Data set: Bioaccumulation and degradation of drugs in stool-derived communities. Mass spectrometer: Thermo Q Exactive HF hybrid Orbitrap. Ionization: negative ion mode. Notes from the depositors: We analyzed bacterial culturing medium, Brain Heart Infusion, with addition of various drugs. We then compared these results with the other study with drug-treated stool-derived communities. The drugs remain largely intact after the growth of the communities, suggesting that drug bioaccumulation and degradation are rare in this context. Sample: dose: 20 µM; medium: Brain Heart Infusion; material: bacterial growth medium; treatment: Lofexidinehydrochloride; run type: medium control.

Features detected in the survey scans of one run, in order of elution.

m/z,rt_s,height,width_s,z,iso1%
192.891,20,5.3e5,1,-,-
115.920,20,1.3e6,4,-,-
100.933,20,1.0e6,14,-,-
299.919,20,8.9e5,1,1,13
187.941,20,8.8e5,3,-,-
173.926,20,7.7e5,3,-,-
144.923,20,7.3e5,5,-,-
232.931,20,4.5e5,3,1,13
173.104,20,4.2e5,9,-,-
362.876,20,3.9e5,3,1,26
117.928,20,2.8e5,1,-,-
229.937,20,2.8e5,1,-,-
163.897,20,2.7e5,1,-,-
150.941,20,2.5e5,1,-,-
129.936,20,2.5e5,3,-,-
218.929,20,2.4e5,1,-,-
221.903,20,2.4e5,3,-,-
146.965,20,2.1e5,1,-,-
192.928,20,1.7e5,7,-,-
207.931,20,1.6e5,3,-,-
140.912,20,1.5e5,1,-,-
119.907,20,1.4e5,1,-,-
231.033,21,3.4e5,2,-,-
282.959,21,3.2e5,3,-,-
96.959,21,2.4e5,34,-,-
240.911,21,2.2e5,4,-,-
188.933,21,2.1e5,15,-,-
215.033,21,1.8e5,4,-,-
197.963,21,1.3e5,3,-,-
257.035,21,1.4e6,2,1,5
258.916,21,3.2e5,8,-,-
180.973,21,1.7e5,4,-,-
140.985,21,1.5e5,4,-,-
277.021,21,1.5e5,2,-,-
203.002,22,6.7e5,2,-,-
135.970,22,2.8e5,3,-,-
180.899,22,2.5e5,4,-,-
587.383,22,2.2e5,2,-,-
188.986,22,2.6e5,2,-,-
220.147,22,2.1e5,2,-,-
250.145,22,1.4e5,2,-,-
233.154,23,4.2e5,3,1,18
180.030,23,3.6e5,2,-,-
567.392,23,5.0e5,2,1,38
239.129,23,4.4e5,2,-,-
365.216,23,3.7e5,2,-,-
381.211,23,2.1e5,2,-,-
547.017,24,5.2e5,2,-,-
403.307,24,1.4e6,2,1,25
61.987,24,1.2e6,7,-,-
365.247,24,5.7e5,2,1,19
104.034,24,5.1e5,9,-,-
179.056,24,4.2e5,11,-,-
141.045,24,4.1e5,2,-,-
695.566,24,2.7e5,2,-,-
470.198,24,1.9e5,2,-,-
375.276,25,1.2e6,2,1,20
242.119,25,7.8e5,1,-,-
387.115,25,5.6e5,8,1,14
186.056,25,4.0e5,2,-,-
196.007,25,3.1e5,2,-,-
131.045,25,2.4e5,9,-,-
128.959,25,2.0e5,7,-,-
202.051,25,1.5e5,3,-,-
355.020,25,1.5e5,6,-,-
141.001,25,1.6e6,1,-,-
180.066,25,1.3e6,2,-,-
214.087,25,9.3e5,2,-,-
293.176,25,7.2e5,2,-,-
228.103,25,7.1e5,1,-,-
198.150,25,6.3e5,2,-,-
290.119,25,6.3e5,2,-,-
194.118,25,6.1e5,2,-,-
166.087,25,5.7e5,2,-,-
118.029,25,5.2e5,2,-,-
273.017,25,3.8e5,5,-,-
163.039,25,2.7e5,3,-,-
309.171,25,2.2e5,2,-,-
206.082,25,2.0e5,2,-,-
323.014,25,1.9e5,6,-,-
319.039,25,1.7e5,5,-,-
253.011,25,1.4e5,3,-,-
149.024,25,1.5e6,2,-,-
172.040,25,1.3e6,2,-,-
164.035,25,1.3e6,2,-,-
123.008,25,1.1e6,3,-,-
181.050,25,1.1e6,2,-,-
223.020,25,8.8e5,2,-,-
209.004,25,8.1e5,2,-,-
313.177,25,7.9e5,2,-,-
172.080,25,7.3e5,1,-,-
299.161,25,7.3e5,2,-,-
214.108,25,7.2e5,2,-,-
241.010,25,6.5e5,3,-,-
459.281,25,6.3e5,2,-,-
184.134,25,6.2e5,2,-,-
276.124,25,6.0e5,2,-,-
135.044,25,5.6e5,2,-,-
191.013,25,5.5e5,2,-,-
228.160,25,5.3e5,1,-,-
